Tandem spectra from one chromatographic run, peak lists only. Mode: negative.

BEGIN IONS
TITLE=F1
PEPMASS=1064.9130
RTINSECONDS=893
113.024 5
143.035 3
161.045 3
255.233 4
281.249 10
283.264 2
355.323 5
383.353 3
620.599 8
621.604 5
646.615 5
780.639 10
781.641 9
782.654 43
783.657 25
784.660 7
798.648 10
799.651 9
800.664 46
801.667 29
802.670 8
808.669 24
809.673 14
810.677 7
826.680 27
827.683 17
828.691 6
1064.910 100
END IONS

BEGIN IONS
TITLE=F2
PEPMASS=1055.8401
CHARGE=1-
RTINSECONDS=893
227.201 7
255.233 100
256.237 18
283.265 53
284.267 12
757.586 8
758.589 5
995.818 11
996.820 11
997.824 5
1055.839 18
END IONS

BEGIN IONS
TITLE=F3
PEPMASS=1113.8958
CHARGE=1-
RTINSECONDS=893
255.234 4
795.656 13
796.662 22
797.668 9
798.654 4
799.655 4
800.667 5
808.672 11
809.671 8
810.679 4
813.670 12
814.675 21
815.679 9
826.682 9
827.690 7
828.692 8
1038.902 6
1039.895 6
1042.825 14
1043.825 7
1051.900 4
1052.902 69
1053.908 67
1054.912 22
1055.887 16
1056.884 11
1057.877 5
1113.894 100
END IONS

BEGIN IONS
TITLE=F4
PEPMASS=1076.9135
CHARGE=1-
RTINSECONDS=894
113.024 5
143.034 3
161.046 4
255.233 9
281.249 9
369.338 7
632.601 12
633.605 6
650.612 3
764.644 10
782.654 14
792.640 3
794.654 65
795.658 36
796.661 12
797.666 3
810.654 5
812.665 65
813.668 37
814.672 11
820.669 3
838.683 4
1020.885 43
1076.910 100
END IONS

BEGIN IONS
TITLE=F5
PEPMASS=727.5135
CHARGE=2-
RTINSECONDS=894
152.996 6
255.233 4
281.249 100
282.253 20
283.262 7
417.242 25
418.244 6
419.256 5
727.513 11
729.549 5
731.562 4
1173.776 6
1174.780 5
END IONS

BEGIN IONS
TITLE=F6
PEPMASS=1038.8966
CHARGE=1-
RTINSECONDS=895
113.024 6
143.034 5
161.046 5
255.233 44
256.237 9
269.250 4
281.249 27
282.252 6
283.265 6
355.322 9
620.599 17
621.605 6
772.635 4
781.641 7
782.655 78
783.658 42
784.661 15
799.654 11
800.664 90
801.667 48
802.672 14
968.810 28
1038.895 100
END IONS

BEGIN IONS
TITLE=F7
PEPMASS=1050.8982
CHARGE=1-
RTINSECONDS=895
113.024 5
161.045 3
255.234 11
369.339 7
632.602 15
633.603 5
650.611 3
766.621 3
784.632 3
794.655 59
794.820 3
795.658 36
796.664 21
797.670 6
798.651 3
812.665 68
813.668 41
814.676 19
815.680 6
1050.893 100
END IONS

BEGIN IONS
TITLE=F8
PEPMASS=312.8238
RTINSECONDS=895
126.905 100
271.052 15
END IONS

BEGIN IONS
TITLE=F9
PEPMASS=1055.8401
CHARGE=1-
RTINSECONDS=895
227.202 7
255.233 100
256.236 19
283.264 53
284.268 15
757.584 8
758.589 5
995.816 15
996.820 11
997.824 5
1055.838 19
END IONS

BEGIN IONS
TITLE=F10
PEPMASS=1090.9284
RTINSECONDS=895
113.024 4
143.035 4
255.233 12
283.264 7
381.339 4
634.615 4
644.601 11
645.604 6
778.657 11
780.639 5
796.669 15
798.646 5
806.654 40
807.657 29
808.667 25
809.671 11
810.677 5
824.665 46
825.669 26
826.677 26
827.682 12
834.686 6
852.698 6
1018.824 34
1019.829 21
1020.830 7
1034.900 39
1090.926 100
END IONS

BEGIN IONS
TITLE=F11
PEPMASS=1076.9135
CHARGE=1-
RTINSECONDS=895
113.024 5
143.035 3
161.045 3
255.233 8
281.249 12
283.265 3
369.340 7
632.601 12
633.604 5
650.610 3
764.643 11
782.654 16
792.641 4
794.655 60
795.658 37
796.661 13
797.667 5
810.652 4
811.656 3
812.665 63
813.669 44
814.671 15
815.675 4
820.672 3
838.682 3
1020.885 42
1076.910 100
END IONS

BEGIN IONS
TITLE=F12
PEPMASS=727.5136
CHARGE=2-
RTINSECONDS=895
152.996 6
255.233 4
281.249 100
282.252 20
283.263 7
417.242 24
418.246 5
419.255 5
595.392 5
727.513 10
729.549 6
729.600 4
731.562 5
1173.777 5
1174.778 5
END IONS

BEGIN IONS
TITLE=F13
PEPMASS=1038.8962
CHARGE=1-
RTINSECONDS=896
113.024 6
255.233 49
256.237 9
269.248 4
281.249 31
282.252 7
283.264 8
355.322 9
356.326 4
477.342 4
619.592 4
620.600 15
621.605 6
741.590 4
772.639 6
781.642 12
782.653 77
783.656 53
784.663 15
798.649 5
799.651 16
800.663 99
801.669 45
802.669 19
968.809 57
1038.895 100
END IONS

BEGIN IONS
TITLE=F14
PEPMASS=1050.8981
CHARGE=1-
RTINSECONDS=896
113.023 3
161.046 3
255.233 13
256.237 3
269.249 5
281.249 3
283.266 3
369.339 8
370.341 3
632.601 12
633.604 4
634.615 5
767.629 3
794.654 63
795.658 40
796.667 27
797.672 10
798.647 4
812.665 68
813.668 41
814.676 29
815.685 12
816.684 3
1050.895 100
END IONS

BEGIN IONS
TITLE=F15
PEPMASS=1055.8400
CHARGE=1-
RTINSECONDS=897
227.202 7
255.233 100
256.237 20
283.264 53
284.268 12
757.586 8
758.587 4
995.817 12
996.822 11
997.825 5
1055.839 22
END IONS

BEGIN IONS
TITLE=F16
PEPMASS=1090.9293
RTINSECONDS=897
113.024 4
255.233 4
283.265 5
381.339 6
644.601 8
645.604 4
646.614 4
778.659 4
780.639 5
781.643 4
796.669 5
798.649 6
799.652 4
806.655 42
807.657 28
808.667 25
809.672 12
824.665 43
825.669 27
826.678 26
827.683 11
828.692 4
834.685 4
852.697 4
1018.825 6
1019.827 4
1034.901 13
1090.927 100
END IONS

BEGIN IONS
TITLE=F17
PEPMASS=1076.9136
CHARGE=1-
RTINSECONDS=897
113.024 8
143.035 6
161.045 5
255.234 13
281.249 16
369.338 10
370.341 4
632.599 16
633.603 6
650.611 4
754.621 4
764.644 13
782.654 18
792.643 4
794.654 84
795.657 52
796.665 23
797.669 8
809.676 3
810.650 5
812.665 84
813.669 51
814.677 23
815.680 8
820.671 4
1020.884 46
1076.910 100
END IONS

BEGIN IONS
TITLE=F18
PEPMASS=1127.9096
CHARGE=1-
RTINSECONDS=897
781.643 4
782.646 6
783.652 3
799.652 3
800.656 6
801.661 3
809.674 7
810.677 14
811.679 7
827.683 8
828.687 12
829.692 6
1065.916 6
1066.918 73
1067.113 3
1067.921 56
1068.924 15
1069.927 4
1127.907 100
END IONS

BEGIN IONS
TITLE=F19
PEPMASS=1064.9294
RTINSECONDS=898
113.024 10
143.034 6
161.045 6
255.233 12
283.264 7
355.322 6
383.354 11
618.585 11
619.589 5
646.616 23
647.619 12
664.627 6
780.638 49
781.642 30
782.648 14
798.649 53
799.652 32
800.658 14
801.664 4
808.670 98
809.673 67
810.676 22
811.680 4
826.681 100
827.684 72
828.687 23
829.690 5
END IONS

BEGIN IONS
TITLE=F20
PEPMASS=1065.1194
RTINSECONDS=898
113.024 10
143.035 5
161.045 7
255.233 13
283.265 7
355.323 6
383.354 12
618.584 10
619.589 4
646.616 24
647.620 11
664.628 5
780.638 49
781.642 30
782.648 13
798.649 51
799.652 33
800.658 13
801.664 5
808.670 97
809.673 67
810.677 22
811.678 5
826.681 100
827.684 72
828.687 23
829.691 5
END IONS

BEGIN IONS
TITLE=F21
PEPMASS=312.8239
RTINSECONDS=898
126.905 100
271.052 14
END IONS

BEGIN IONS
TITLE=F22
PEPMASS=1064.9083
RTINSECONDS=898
113.024 8
143.035 5
161.045 5
255.233 10
283.264 5
355.322 5
383.354 9
618.585 8
619.588 4
646.617 17
647.620 8
664.628 4
780.638 38
781.642 23
782.646 10
783.654 3
798.649 42
799.652 25
800.658 10
808.670 75
809.674 52
810.677 17
811.681 4
826.681 78
827.684 55
828.688 18
829.692 4
1064.912 100
END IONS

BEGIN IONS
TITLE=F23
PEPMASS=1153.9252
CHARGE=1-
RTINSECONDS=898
646.612 4
780.639 11
781.641 5
798.647 10
799.652 5
807.657 6
808.667 31
809.672 18
810.676 9
811.679 4
825.668 6
826.678 30
827.682 17
828.686 7
829.688 3
1064.912 61
1065.914 40
1066.914 6
1091.930 5
1092.934 74
1093.938 58
1094.942 18
1095.945 4
1096.932 3
1153.924 100
END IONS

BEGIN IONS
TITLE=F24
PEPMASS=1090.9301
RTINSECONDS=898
113.024 4
143.034 3
161.045 3
281.249 5
283.264 5
381.338 4
383.353 4
644.602 7
645.604 3
646.617 6
647.619 3
780.638 8
781.641 5
798.649 9
799.652 5
806.654 36
807.657 23
808.669 39
809.673 20
810.676 7
824.665 39
825.668 23
826.679 39
827.683 22
828.688 7
852.695 3
1034.900 7
1090.927 100
END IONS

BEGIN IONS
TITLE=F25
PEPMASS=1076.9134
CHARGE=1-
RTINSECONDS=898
113.024 8
143.035 5
161.046 6
255.234 12
281.249 14
282.251 4
283.263 7
369.339 10
632.601 15
633.606 9
634.615 4
764.642 14
782.653 19
794.655 69
795.655 41
796.666 39
797.674 12
798.675 4
808.670 4
809.674 5
810.669 10
812.665 72
813.668 39
814.679 42
815.682 15
816.682 4
1020.885 47
1076.911 100
END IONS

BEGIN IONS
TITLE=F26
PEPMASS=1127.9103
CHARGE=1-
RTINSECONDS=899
781.642 4
782.645 5
783.649 4
799.651 4
800.657 7
801.662 3
809.673 8
810.677 15
811.681 6
827.685 8
828.687 12
829.691 6
1065.916 6
1066.918 69
1067.111 3
1067.921 56
1068.924 15
1069.927 4
1127.908 100
END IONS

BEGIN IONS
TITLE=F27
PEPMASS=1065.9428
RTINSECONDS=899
113.024 12
143.035 6
161.046 7
255.233 15
283.265 8
355.322 5
383.354 11
384.358 5
618.585 10
619.589 8
646.617 22
647.620 18
780.638 42
781.642 47
782.646 17
783.650 6
798.649 45
799.653 52
800.656 19
801.661 5
808.670 78
809.673 94
810.677 34
811.679 9
826.680 83
827.684 100
828.688 37
829.689 9
END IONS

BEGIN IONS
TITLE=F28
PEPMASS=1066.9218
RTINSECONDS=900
113.024 6
143.035 3
161.045 3
255.233 6
283.265 4
383.354 4
384.358 4
619.588 6
646.615 6
647.619 11
648.623 5
780.638 7
781.641 26
782.645 16
783.649 5
798.649 9
799.652 26
800.656 17
801.661 5
808.670 15
809.673 49
810.676 33
811.681 9
826.682 15
827.684 53
828.687 34
829.692 9
1066.918 100
END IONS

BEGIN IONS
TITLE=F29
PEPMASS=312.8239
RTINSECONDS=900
126.905 100
271.052 18
END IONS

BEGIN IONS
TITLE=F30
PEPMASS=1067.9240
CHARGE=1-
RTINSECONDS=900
113.024 6
143.035 4
161.045 4
255.233 12
256.236 5
283.265 7
619.586 5
620.593 5
647.619 8
648.624 8
781.641 13
782.645 27
783.651 12
799.653 14
800.655 31
801.661 13
808.670 5
809.673 30
810.676 51
811.680 27
812.683 6
826.679 5
827.684 28
828.687 57
829.690 31
830.693 7
994.825 6
1067.921 100
END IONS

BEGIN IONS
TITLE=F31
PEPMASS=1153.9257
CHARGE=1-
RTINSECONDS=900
780.638 7
781.642 5
798.649 9
799.654 4
800.656 3
807.659 4
808.669 21
809.672 15
810.675 14
811.680 5
825.668 5
826.677 22
827.682 15
828.686 10
829.691 5
1064.911 46
1065.914 28
1066.918 5
1091.932 7
1092.934 72
1093.937 56
1094.939 17
1095.945 4
1153.923 100
END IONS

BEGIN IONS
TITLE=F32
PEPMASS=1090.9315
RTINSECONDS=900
113.024 5
143.035 3
161.045 3
281.249 7
283.265 4
381.338 3
383.353 6
644.602 6
645.604 3
646.615 10
647.619 5
780.639 8
781.642 5
798.649 9
799.652 6
806.654 26
807.658 16
808.669 58
809.673 34
810.677 11
824.665 28
825.668 18
826.680 59
827.684 35
828.687 11
1034.901 3
1090.927 100
END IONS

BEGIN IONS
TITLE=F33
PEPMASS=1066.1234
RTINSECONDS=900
113.024 11
143.035 6
161.045 6
255.233 12
283.265 8
355.322 5
383.353 10
618.585 7
619.589 8
646.617 16
647.620 18
648.623 5
780.638 30
781.642 49
782.645 18
783.650 5
798.648 34
799.652 53
800.656 21
801.661 6
808.670 56
809.673 99
810.676 34
811.679 8
826.680 61
827.684 100
828.686 38
829.691 9
END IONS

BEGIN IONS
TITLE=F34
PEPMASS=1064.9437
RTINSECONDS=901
113.024 9
143.035 6
161.045 6
255.233 13
283.265 8
355.322 7
383.354 12
384.358 4
618.585 13
619.588 5
646.617 24
647.620 12
664.628 5
780.639 62
781.642 37
782.646 13
798.649 64
799.652 39
800.656 14
808.670 99
809.673 68
810.677 22
811.682 5
826.681 100
827.684 73
828.688 25
829.689 5
END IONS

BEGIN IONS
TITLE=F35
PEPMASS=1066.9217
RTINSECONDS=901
113.024 6
161.045 4
255.233 7
283.264 4
383.354 5
384.358 3
618.586 3
619.587 6
646.616 5
647.619 10
648.623 4
780.638 8
781.642 24
782.645 16
783.650 4
798.649 9
799.652 28
800.656 16
801.660 5
808.670 13
809.674 44
810.676 31
811.680 8
826.681 14
827.684 48
828.687 32
829.691 9
1066.919 100
END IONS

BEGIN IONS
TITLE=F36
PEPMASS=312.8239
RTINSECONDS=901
126.905 100
271.052 12
END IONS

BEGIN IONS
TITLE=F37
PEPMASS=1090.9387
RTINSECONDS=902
113.024 5
143.035 3
161.045 3
281.249 10
283.265 3
383.354 7
644.600 5
646.616 13
647.621 6
664.627 3
780.638 8
781.643 5
798.649 9
799.653 5
806.654 22
807.658 14
808.670 67
809.673 40
810.676 13
824.665 23
825.668 14
826.680 71
827.684 44
828.687 13
829.692 3
1034.901 3
1090.928 100
END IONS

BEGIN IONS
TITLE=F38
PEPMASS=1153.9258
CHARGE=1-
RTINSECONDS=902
780.639 7
781.641 4
798.646 7
799.651 3
808.668 19
809.672 16
810.678 14
811.681 6
826.678 19
827.683 14
828.686 14
829.690 6
1064.912 35
1065.914 23
1066.918 4
1091.932 5
1092.934 73
1093.937 60
1094.942 16
1095.947 4
1153.923 100
END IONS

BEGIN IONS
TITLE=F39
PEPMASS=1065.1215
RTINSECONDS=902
113.024 11
143.035 6
161.045 7
255.233 12
283.264 7
355.323 6
383.354 12
618.585 11
619.589 6
646.617 23
647.620 11
664.627 5
780.639 58
781.642 35
782.647 13
798.649 60
799.652 39
800.658 13
808.670 95
809.674 67
810.677 22
811.682 6
826.681 100
827.685 69
828.688 25
829.692 6
END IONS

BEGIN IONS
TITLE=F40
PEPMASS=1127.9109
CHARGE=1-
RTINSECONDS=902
781.642 4
782.645 7
783.651 3
799.653 4
800.657 7
801.660 3
808.671 3
809.673 8
810.678 12
811.680 5
827.683 8
828.687 11
829.691 5
1065.914 6
1066.918 65
1067.923 57
1068.928 16
1069.928 3
1127.907 100
END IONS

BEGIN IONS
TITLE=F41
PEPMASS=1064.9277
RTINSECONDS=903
113.024 6
143.035 4
161.045 4
255.233 8
283.264 6
355.323 4
383.354 8
618.585 9
619.589 4
646.617 15
647.620 7
664.627 3
780.639 41
781.641 26
782.647 9
798.650 45
799.653 27
800.657 10
808.670 68
809.673 45
810.677 16
811.682 4
826.681 72
827.684 48
828.689 17
829.695 4
1064.912 100
END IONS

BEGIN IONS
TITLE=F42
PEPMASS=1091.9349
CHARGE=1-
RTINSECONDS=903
113.024 5
143.035 3
161.045 3
281.249 8
383.354 6
384.358 3
646.615 10
647.620 7
664.628 2
780.638 4
781.641 5
798.649 4
799.652 4
806.654 10
807.658 12
808.669 43
809.674 41
810.676 16
811.682 4
824.665 10
825.668 12
826.679 46
827.684 45
828.687 17
829.691 4
1034.900 5
1035.906 3
1091.931 100
END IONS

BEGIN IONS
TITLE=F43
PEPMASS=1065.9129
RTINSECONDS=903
113.024 5
143.035 3
161.045 3
255.233 7
283.264 5
355.322 4
383.354 5
618.585 6
619.588 4
646.615 11
647.620 8
780.638 22
781.642 24
782.647 10
783.651 3
798.649 25
799.652 26
800.658 11
801.663 4
808.670 38
809.674 45
810.677 18
811.683 4
826.681 42
827.684 49
828.689 18
829.693 5
1065.915 100
END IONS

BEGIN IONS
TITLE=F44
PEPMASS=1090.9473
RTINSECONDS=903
113.024 6
143.035 5
161.045 4
281.249 14
383.353 11
644.600 5
646.616 18
647.620 8
664.627 4
780.639 10
781.641 6
798.650 10
799.653 6
806.654 25
807.658 16
808.670 98
809.673 60
810.676 20
824.664 25
825.669 17
826.681 100
827.684 60
828.687 20
829.691 4
1034.901 5
END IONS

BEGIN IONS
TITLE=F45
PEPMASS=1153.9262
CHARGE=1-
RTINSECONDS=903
780.636 6
798.649 6
799.652 3
808.668 16
809.672 16
810.677 16
811.681 7
826.679 16
827.684 15
828.688 14
829.693 7
1064.911 32
1065.914 20
1091.932 5
1092.935 74
1093.938 63
1094.943 19
1095.948 4
1153.924 100
END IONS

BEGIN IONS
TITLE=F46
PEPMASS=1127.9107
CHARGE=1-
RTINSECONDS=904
781.644 3
782.648 7
783.654 5
799.652 4
800.659 8
801.662 4
809.673 7
810.679 14
811.682 7
827.685 6
828.690 12
829.694 6
1065.914 5
1066.919 63
1067.924 64
1068.111 3
1068.930 20
1069.931 5
1127.907 100
END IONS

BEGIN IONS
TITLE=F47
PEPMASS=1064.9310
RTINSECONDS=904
113.024 9
143.035 6
161.045 7
255.234 13
283.264 10
355.323 6
383.353 11
618.585 11
619.588 6
646.615 18
647.620 11
664.628 5
780.639 56
781.641 33
782.649 18
783.654 5
798.649 59
799.652 36
800.659 18
801.664 7
808.670 93
809.673 58
810.679 28
811.685 8
826.681 100
827.684 64
828.690 28
829.696 8
END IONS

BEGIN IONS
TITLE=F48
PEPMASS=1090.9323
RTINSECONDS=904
113.024 5
143.035 3
161.045 3
281.249 9
383.354 7
646.617 13
647.619 6
664.627 3
780.638 5
781.641 3
798.649 5
799.653 4
806.655 14
807.658 8
808.669 66
809.673 41
810.677 15
811.682 3
824.665 15
825.669 9
826.681 72
827.684 43
828.688 15
829.691 3
1034.902 3
1090.927 100
END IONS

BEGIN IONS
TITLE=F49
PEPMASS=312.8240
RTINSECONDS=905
126.905 100
271.052 14
END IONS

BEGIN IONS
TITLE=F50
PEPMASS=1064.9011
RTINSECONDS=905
113.024 5
143.034 4
161.046 4
255.233 8
283.264 6
355.323 4
383.354 6
618.585 7
619.588 3
646.617 12
647.619 5
780.639 34
781.641 20
782.649 12
783.655 5
798.649 37
799.653 22
800.659 13
801.667 5
808.670 58
809.673 35
810.679 18
811.685 6
826.681 60
827.684 38
828.690 19
829.695 6
1064.911 100
END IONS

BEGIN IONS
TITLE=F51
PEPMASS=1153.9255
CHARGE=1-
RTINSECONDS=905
780.637 6
798.650 5
808.668 17
809.672 15
810.677 18
811.682 9
826.677 15
827.683 15
828.688 16
829.692 10
1064.911 29
1065.916 19
1066.920 5
1091.933 8
1092.935 81
1093.939 74
1094.944 26
1095.950 7
1096.934 4
1153.923 100
END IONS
